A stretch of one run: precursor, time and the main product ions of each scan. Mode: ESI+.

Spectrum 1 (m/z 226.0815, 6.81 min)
175.038 100
213.060 61
214.059 47
173.060 41
159.045 34
203.064 31
212.072 26
125.894 21
131.049 18
187.039 18
189.054 18
129.070 16
129.994 16
211.073 16
170.075 16
204.969 16
212.041 14
116.973 14
117.025 12
120.032 12
209.125 12
214.246 12

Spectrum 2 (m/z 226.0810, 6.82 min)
175.040 100
187.039 45
214.062 37
159.045 34
131.050 28
213.055 24
155.087 22
215.078 18
129.070 17
178.080 13
165.067 12
128.064 12
158.072 12
211.076 11
201.036 11
119.019 10
145.065 10
141.065 10
206.140 10
189.051 10
162.004 9
113.938 8

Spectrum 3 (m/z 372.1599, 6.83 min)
131.049 100
250.119 78
313.138 49
200.105 39
335.126 30
341.130 23
318.108 21
251.125 18
221.096 15
332.125 15
181.090 14
132.057 13
370.172 13
271.093 12
103.052 12
332.092 12
327.164 12
335.100 12
250.070 11
245.016 10
351.857 10
270.150 10

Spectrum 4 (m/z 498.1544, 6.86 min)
498.155 100
470.159 62
453.157 29
471.166 20
439.139 19
454.163 13
496.154 8
422.103 7
455.121 7
261.224 6
398.141 6
466.123 6
472.182 6
267.069 5
395.116 5
267.100 4
335.261 4
482.265 4
495.132 4
251.075 4
180.070 4
438.125 4

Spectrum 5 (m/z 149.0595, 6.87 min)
149.060 100
122.021 13
132.007 12
130.075 10
107.085 8
108.914 8

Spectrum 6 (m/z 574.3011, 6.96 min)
557.274 100
558.278 34
455.203 26
574.304 25
161.060 24
456.212 14
437.199 13
411.209 12
395.179 12
143.084 11
393.203 11
379.150 10
351.156 10
265.161 10
397.167 10
362.149 9
377.177 9
171.083 8
263.153 8
335.163 7
571.390 7
185.093 7

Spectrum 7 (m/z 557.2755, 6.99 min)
557.276 100
272.057 98
555.216 72
273.062 44
161.062 38
274.072 33
353.171 24
395.184 23
379.154 22
244.058 21
175.075 19
455.197 19
537.210 18
481.172 17
391.186 17
197.101 16
297.087 16
411.227 16
275.087 15
133.066 15
259.098 15
537.176 15

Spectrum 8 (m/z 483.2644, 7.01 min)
200.107 100
272.053 15
201.108 13
268.168 9
244.060 8
284.173 8
251.071 7
481.215 5
483.261 5
395.205 5
481.251 5
259.092 5
213.104 5
273.104 5
274.072 4
252.072 4
189.054 4
466.270 4
131.048 3
266.159 3
182.099 3
196.032 3

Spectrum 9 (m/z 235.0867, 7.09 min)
184.041 100
203.069 93
175.034 83
235.089 58
193.044 34
212.068 32
166.028 31
150.045 22
212.010 16
217.078 16
165.031 15
212.037 15
161.034 14
193.157 14
168.059 14
221.079 14
128.061 13
197.033 13
203.034 12
123.107 12
172.027 12
156.038 11

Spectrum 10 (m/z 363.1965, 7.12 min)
143.015 100
363.194 53
243.171 47
203.179 17
261.185 15
142.986 12
361.233 10
144.019 9
347.035 8
284.198 8
354.849 8
347.257 7
108.090 7
328.049 7
161.029 6
243.135 6
149.140 6
154.070 6
215.177 6
81.033 5
147.044 5
169.101 5

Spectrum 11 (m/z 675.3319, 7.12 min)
363.198 100
143.016 55
337.109 43
243.174 41
364.203 26
244.174 14
365.138 13
335.122 11
338.111 9
261.181 8
365.198 7
497.724 7
363.106 6
177.057 6
314.053 6
672.457 6
105.074 6
331.307 5
305.815 5
675.337 5
314.098 5
546.717 5

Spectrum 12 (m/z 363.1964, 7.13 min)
243.174 100
143.014 72
363.194 49
244.177 21
243.118 11
261.186 10
358.119 9
135.107 8
225.107 8
229.092 8
247.108 8
81.033 8
343.045 8
109.026 8
201.165 8
339.089 8
157.030 7
165.060 7
121.063 7
124.997 7
148.120 7
262.026 6

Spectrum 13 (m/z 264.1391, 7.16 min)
131.049 100
132.049 28
113.060 22
134.095 18
238.118 12
179.051 11
107.068 10
224.148 10
134.999 10
129.069 9
139.051 9
172.990 9
131.019 8
248.138 8
218.102 7
85.068 7
140.001 6
229.082 6
205.184 6
223.134 6
187.022 6
164.082 4

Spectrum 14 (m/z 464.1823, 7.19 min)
464.181 100
265.083 78
240.109 13
223.095 10
255.152 8
299.275 8
425.308 7
370.890 7
389.194 7
227.176 7
266.088 7
210.092 6
214.913 6
417.006 6
219.172 6
462.249 6
150.105 6
196.142 6
222.089 6
335.134 6
97.063 6
229.091 6

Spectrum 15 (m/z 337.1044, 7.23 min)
337.103 100
282.074 76
310.105 69
284.092 47
256.059 40
241.070 17
270.076 17
268.059 12
323.192 12
283.081 12
294.110 11
177.048 11
157.019 11
228.071 11
311.109 11
292.102 10
314.685 10
314.201 7
296.132 6
267.055 6
294.081 6
297.091 6

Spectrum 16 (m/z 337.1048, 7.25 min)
337.106 100
310.104 37
282.080 35
195.053 26
284.093 23
268.063 22
256.063 20
314.678 16
294.116 14
335.223 13
177.042 13
159.036 12
315.183 11
296.246 10
270.078 9
311.116 8
296.168 7
332.712 7
324.184 7
135.079 7
233.080 6
269.067 6

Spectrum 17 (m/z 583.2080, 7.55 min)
288.088 100
583.214 34
289.091 18
287.079 13
273.064 13
210.092 9
286.066 3
290.099 3
296.131 3
350.059 2
259.113 2
173.082 2
257.070 2
274.049 2
566.173 2
215.070 2
370.172 2
191.063 2
575.258 2
321.159 2
347.073 2

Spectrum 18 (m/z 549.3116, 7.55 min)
266.154 100
196.114 25
181.088 17
268.167 17
397.274 14
267.159 12
248.140 9
469.329 8
549.319 7
233.120 7
198.128 6
324.118 6
182.098 6
491.314 6
398.281 6
461.257 5
496.142 5
532.335 5
250.156 5
212.109 5
379.264 5
219.099 5

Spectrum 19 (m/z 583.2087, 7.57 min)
288.087 100
583.207 44
289.097 24
287.090 10
168.077 8
240.064 8
338.091 7
340.116 7
323.129 6
402.084 6
362.063 6
257.080 6
557.708 6
131.071 6
368.156 6
541.558 6
92.042 5
298.067 5
325.201 5
416.660 5
581.234 5
398.159 5

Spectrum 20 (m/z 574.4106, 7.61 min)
397.272 100
574.413 75
398.277 34
469.331 33
571.226 19
483.341 18
379.268 17
226.128 16
380.280 15
381.282 15
555.407 15
187.150 14
241.160 14
133.102 14
259.091 14
335.184 13
399.304 12
240.191 12
286.069 12
351.286 12
367.264 11
514.406 11

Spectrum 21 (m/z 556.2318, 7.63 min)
556.233 100
340.116 53
284.055 22
312.131 19
256.060 19
539.267 15
244.059 14
437.200 14
313.130 11
285.063 10
272.057 9
161.062 9
500.175 9
257.070 9
329.175 9
541.260 9
200.064 8
145.065 8
330.133 7
269.074 7
251.056 7
274.070 7

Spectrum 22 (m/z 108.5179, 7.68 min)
96.010 100
86.004 65
99.013 53
94.013 42

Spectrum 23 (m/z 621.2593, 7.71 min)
621.259 100
338.104 53
310.109 25
340.117 18
339.108 15
196.115 11
252.134 8
604.258 8
420.141 7
341.122 6
603.244 6
311.112 5
266.156 5
324.129 5
390.106 5
325.093 4
547.224 4
253.143 4
331.955 4
284.055 3
322.086 3
308.058 3

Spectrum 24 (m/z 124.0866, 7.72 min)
124.086 100
123.029 11
122.956 11
124.010 11
123.089 8
124.036 8
123.050 7

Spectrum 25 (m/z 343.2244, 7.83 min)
123.043 100
243.174 98
120.968 75
98.984 53
233.095 40
341.157 40
124.046 38
219.118 33
318.201 29
302.824 28
341.120 28
299.286 26
81.030 25
91.055 25
313.131 24
177.052 24
243.230 23
295.946 21
148.965 20
234.902 18
161.130 18
185.052 18

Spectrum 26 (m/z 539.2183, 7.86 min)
539.219 100
272.055 98
244.060 50
521.207 26
250.159 26
273.061 23
274.072 20
234.127 10
201.043 8
313.151 8
495.346 7
481.175 6
522.199 6
281.078 5
482.181 5
245.059 5
184.075 5
248.138 5
221.115 4
235.135 4
249.148 4
218.100 4

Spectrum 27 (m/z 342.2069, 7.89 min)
297.148 100
98.984 89
340.120 39
241.086 16
241.157 16
113.130 12
298.122 11
233.089 11
226.062 9
116.995 8
223.068 8
114.972 7
221.095 7
241.053 7
280.084 7
322.125 7
310.081 6
134.160 6
199.082 6
242.052 6
274.116 6
268.183 6

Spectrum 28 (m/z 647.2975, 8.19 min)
349.141 100
321.146 32
350.146 25
322.149 14
346.244 7
351.148 3
345.238 3
253.081 2
390.161 2
367.150 2

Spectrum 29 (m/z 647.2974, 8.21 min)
349.140 100
321.148 26
322.152 19
644.498 14
350.144 14
81.033 8
335.135 7
351.155 6
289.127 6
126.063 5
346.241 5
345.233 5
298.073 5
243.174 4
324.126 4
599.949 4
270.083 4
423.814 4
278.948 4
392.135 4
645.267 3
372.027 3

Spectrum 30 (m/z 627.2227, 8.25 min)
289.120 100
248.095 52
290.125 35
249.098 13
232.099 6
627.225 5
219.093 5
247.090 4
338.107 3
259.086 3
624.267 3
220.094 3
274.097 2
260.089 2
339.103 2
133.991 2

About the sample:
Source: Citrus sinensis
MS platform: maXis 4G
Preparation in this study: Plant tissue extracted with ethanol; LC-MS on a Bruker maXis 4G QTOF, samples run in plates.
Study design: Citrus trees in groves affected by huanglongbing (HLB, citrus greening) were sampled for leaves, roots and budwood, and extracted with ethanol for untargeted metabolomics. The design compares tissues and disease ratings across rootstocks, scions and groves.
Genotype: rootstock: Swingle
Strain: Valencia
Health: Unclassified
Hlb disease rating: 2
Material: Roots
Project: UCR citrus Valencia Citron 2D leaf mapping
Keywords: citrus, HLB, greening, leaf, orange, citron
